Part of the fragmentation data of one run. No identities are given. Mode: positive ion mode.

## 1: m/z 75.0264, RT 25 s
mz,intensity
56.965,8
57.935,7
62.990,100
75.026,75

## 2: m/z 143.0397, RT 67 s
mz,intensity
56.943,7
72.938,19
83.930,6
84.960,38
90.948,9
97.008,21
102.013,7
102.970,5
113.964,11
118.968,9
119.951,4
120.024,100

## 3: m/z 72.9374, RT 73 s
mz,intensity
55.055,9
55.935,20
57.058,4
72.937,100

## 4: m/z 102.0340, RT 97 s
mz,intensity
56.965,14
60.958,5
60.987,7
71.952,13
72.937,5
74.060,6
78.997,19
84.960,68
97.008,100

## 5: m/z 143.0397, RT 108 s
mz,intensity
72.938,11
78.997,5
84.960,44
90.948,5
97.008,24
102.013,6
102.970,7
113.964,8
118.968,8
120.024,100

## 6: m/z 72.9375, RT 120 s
mz,intensity
55.055,11
55.935,18
56.058,1
57.058,4
72.938,100

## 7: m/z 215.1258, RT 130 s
mz,intensity
74.097,2
84.960,7
133.927,8
134.904,13
135.906,2
151.938,10
157.026,15
176.938,3
186.920,2
192.924,3
204.932,2
210.935,2
215.126,100

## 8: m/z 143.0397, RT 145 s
mz,intensity
72.937,6
78.997,5
79.018,6
84.960,24
97.008,24
102.013,8
118.968,6
120.024,100

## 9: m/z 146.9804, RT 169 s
mz,intensity
55.935,5
64.928,20
72.937,5
88.968,5
97.008,8
105.954,10
122.019,8
123.965,100
124.015,22
128.951,23
130.029,8
146.981,5

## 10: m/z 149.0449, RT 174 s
mz,intensity
71.929,10
72.937,9
73.047,21
75.026,14
89.940,30
90.903,13
91.058,53
93.037,24
107.951,33
122.019,9
125.961,33
130.967,39
131.929,8
149.045,100

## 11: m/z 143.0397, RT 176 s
mz,intensity
72.937,4
78.997,6
79.018,14
84.960,20
88.023,6
97.008,25
102.013,8
118.968,7
120.024,100

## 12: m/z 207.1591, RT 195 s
mz,intensity
84.960,100
102.970,18
115.964,6
125.986,17
143.997,32
149.060,5
184.920,5
184.970,5

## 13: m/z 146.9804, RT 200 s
mz,intensity
64.928,21
105.954,9
122.019,6
123.964,100
124.015,17
128.951,10
146.981,5

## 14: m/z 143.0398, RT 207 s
mz,intensity
56.965,4
70.013,7
78.997,6
79.018,34
84.960,15
88.023,13
97.008,24
102.013,8
118.968,6
120.024,100

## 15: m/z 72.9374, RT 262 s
mz,intensity
55.055,5
55.935,17
57.058,2
72.938,100

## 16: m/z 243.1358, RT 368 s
mz,intensity
66.920,5
84.960,6
96.098,5
100.113,7
133.890,6
243.136,100

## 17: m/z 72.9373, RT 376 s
mz,intensity
55.055,2
55.935,19
56.050,4
59.522,1
72.937,100

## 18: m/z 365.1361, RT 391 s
mz,intensity
58.077,4
64.988,4
66.909,4
68.918,4
137.025,4
192.853,4
297.125,5
342.813,10
365.136,100

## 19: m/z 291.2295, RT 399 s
mz,intensity
70.004,4
133.064,5
133.970,5
143.909,4
153.128,4
180.951,4
226.924,16
269.056,18
291.229,100

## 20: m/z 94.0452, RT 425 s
mz,intensity
53.998,11
71.029,100
72.028,9
80.035,14

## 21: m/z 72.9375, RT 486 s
mz,intensity
55.055,4
55.935,19
56.050,18
72.938,100

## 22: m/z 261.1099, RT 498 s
mz,intensity
126.847,15
133.030,16
154.951,16
261.109,100

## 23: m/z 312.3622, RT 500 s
mz,intensity
60.081,10
88.962,2
99.863,3
192.911,2
248.901,18
266.912,5
312.362,100

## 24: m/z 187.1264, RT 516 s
mz,intensity
60.924,6
64.928,8
78.038,6
80.948,5
83.086,10
88.022,80
121.966,30
122.963,33
123.964,100
146.980,11
160.018,6
163.988,69
187.125,51

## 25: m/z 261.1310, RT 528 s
mz,intensity
53.943,2
59.021,2
151.999,2
242.079,3
248.923,3
261.132,100

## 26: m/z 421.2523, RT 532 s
mz,intensity
54.902,4
80.948,4
107.972,6
117.879,5
146.982,8
321.142,5
335.168,19
337.183,25
339.198,24
355.194,9
357.210,100
358.211,5
375.219,24
380.224,5

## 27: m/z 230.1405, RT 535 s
mz,intensity
58.066,24
148.087,18
189.114,17
211.127,4
230.143,100

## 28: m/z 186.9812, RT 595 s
mz,intensity
88.022,40
116.108,4
121.966,20
122.965,100
128.920,5
140.924,6
145.980,22
154.954,7
163.989,9

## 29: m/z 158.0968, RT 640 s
mz,intensity
102.091,10
117.960,4
134.986,3
155.168,2
158.097,100

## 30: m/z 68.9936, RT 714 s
mz,intensity
53.940,5
55.935,100
57.935,6

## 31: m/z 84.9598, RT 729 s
mz,intensity
56.965,100
71.952,90
84.960,88

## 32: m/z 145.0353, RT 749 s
mz,intensity
62.930,10
84.960,6
97.008,8
103.956,5
121.966,55
122.019,100
126.956,6

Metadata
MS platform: Q Exactive
Material: Sigma chemical standard mixture
Method: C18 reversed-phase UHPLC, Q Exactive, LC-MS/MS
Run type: standard
Dataset: ONR - Primary - Standards
